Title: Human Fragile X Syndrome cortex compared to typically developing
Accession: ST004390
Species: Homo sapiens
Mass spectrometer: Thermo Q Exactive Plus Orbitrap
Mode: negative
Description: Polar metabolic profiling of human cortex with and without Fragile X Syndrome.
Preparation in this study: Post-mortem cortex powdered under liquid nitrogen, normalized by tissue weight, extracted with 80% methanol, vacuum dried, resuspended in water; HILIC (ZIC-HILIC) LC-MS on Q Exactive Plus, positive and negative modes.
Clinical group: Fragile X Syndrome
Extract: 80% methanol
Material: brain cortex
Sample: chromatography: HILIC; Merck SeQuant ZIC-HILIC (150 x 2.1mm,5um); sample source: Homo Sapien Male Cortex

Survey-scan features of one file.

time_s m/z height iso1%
881 146.071 4.3e4 -
881 198.078 4.2e4 -
881 138.066 4.2e4 -
881 216.089 3.5e4 -
881 152.046 3.4e4 -
883 167.057 3.5e4 -
884 129.091 2.0e5 -
886 94.992 1.8e5 -
886 107.036 1.4e5 -
886 138.940 3.2e4 -
887 150.066 6.0e4 -
889 187.062 5.5e4 -
889 172.062 4.5e4 -
890 90.970 2.0e5 -
893 145.051 2.0e5 -
893 121.040 1.9e5 -
893 122.035 1.5e5 -
893 163.062 1.2e5 -
893 131.035 1.0e5 -
893 118.040 1.0e5 -
893 157.051 9.3e4 -
893 96.976 8.9e4 -
893 160.051 5.9e4 -
893 186.078 5.6e4 -
893 149.046 5.4e4 -
893 173.046 5.2e4 -
893 202.073 4.8e4 -
893 119.024 4.5e4 -
893 198.078 4.2e4 -
893 166.061 3.9e4 -
893 116.024 3.9e4 -
893 150.030 3.3e4 -
895 162.066 6.8e4 -
895 189.077 5.8e4 -
895 95.024 5.8e4 -
895 146.035 3.8e4 -
895 86.023 3.6e4 -
897 123.901 9.3e4 -
902 131.035 6.1e4 -
903 102.055 3.1e5 -
903 96.968 2.0e5 -
903 116.071 1.6e5 -
906 78.958 1.7e5 -
906 235.953 3.3e4 -
906 107.933 3.2e4 -
908 90.970 2.1e5 -
908 97.039 3.9e4 -
909 121.028 2.6e5 -
912 136.051 8.6e4 -
914 125.035 4.3e4 -
915 102.055 3.2e5 6
915 90.026 1.6e5 -
916 94.992 2.2e5 -
918 143.107 2.4e5 -
918 74.992 1.4e5 -
919 89.020 3.3e4 -
922 96.968 1.6e5 -
924 74.992 1.4e5 -
925 90.970 1.9e5 -
925 145.051 1.7e5 -
925 131.035 1.2e5 -
925 136.051 1.1e5 -
925 157.051 8.6e4 -
925 175.062 8.2e4 -
925 133.051 7.8e4 -
925 189.077 6.3e4 -
925 160.051 5.3e4 -
925 146.071 5.0e4 -
925 93.008 5.0e4 -
925 172.062 4.7e4 -
925 202.073 4.7e4 -
925 133.040 4.5e4 -
925 198.078 4.0e4 -
925 146.035 3.9e4 -
925 177.077 3.6e4 -
925 135.055 3.5e4 -
925 152.046 3.4e4 -
933 90.970 2.1e5 -
933 116.071 1.6e5 -
941 90.970 2.0e5 -
941 117.928 1.9e5 -
944 96.968 1.7e5 -
944 74.992 1.5e5 -
946 109.040 3.1e5 -
946 83.024 2.2e5 -
946 132.056 2.1e5 -
946 148.051 1.7e5 -
946 121.040 1.4e5 9
946 145.051 1.4e5 -
946 136.051 1.4e5 -
946 122.035 1.3e5 -
946 91.029 1.3e5 -
946 134.035 1.1e5 -
946 131.035 9.9e4 -
946 120.056 9.5e4 -
946 105.045 9.4e4 -
946 163.062 9.2e4 -
946 157.051 8.9e4 -
946 92.024 8.6e4 -
946 121.051 8.3e4 -
946 175.062 8.0e4 -
946 133.051 7.0e4 -
946 118.040 7.0e4 -
946 110.035 6.5e4 -
946 162.066 6.4e4 -
946 149.046 6.1e4 -
946 187.062 5.7e4 -
946 160.051 5.6e4 -
946 124.051 5.6e4 -
946 93.008 4.7e4 -
946 119.024 4.7e4 -
946 147.067 4.7e4 -
946 186.078 4.2e4 -
946 152.046 3.7e4 -
946 172.062 3.5e4 -
946 144.056 3.4e4 -
946 99.019 3.3e4 -
946 97.039 3.2e4 -
946 86.023 3.2e4 -
947 94.992 2.4e5 -
953 78.958 1.5e5 -
954 121.051 6.5e4 -
956 131.035 8.8e4 -
959 102.055 2.9e5 -
959 121.028 2.8e5 -
960 129.091 1.7e5 9
960 74.992 1.7e5 -
963 143.107 2.4e5 -
963 189.078 3.8e4 -
965 117.927 2.9e5 -
965 94.992 2.5e5 -
965 145.051 1.0e5 -
966 131.035 8.4e4 -
966 133.051 5.2e4 -
966 147.067 4.7e4 -
966 172.062 4.3e4 -
966 186.078 3.7e4 -
971 94.992 2.7e5 -
971 121.028 2.5e5 -
975 148.952 3.6e4 -
979 128.034 2.6e5 -
979 145.051 1.2e5 -
982 102.055 3.3e5 -
982 131.035 8.0e4 -
984 143.107 2.3e5 -
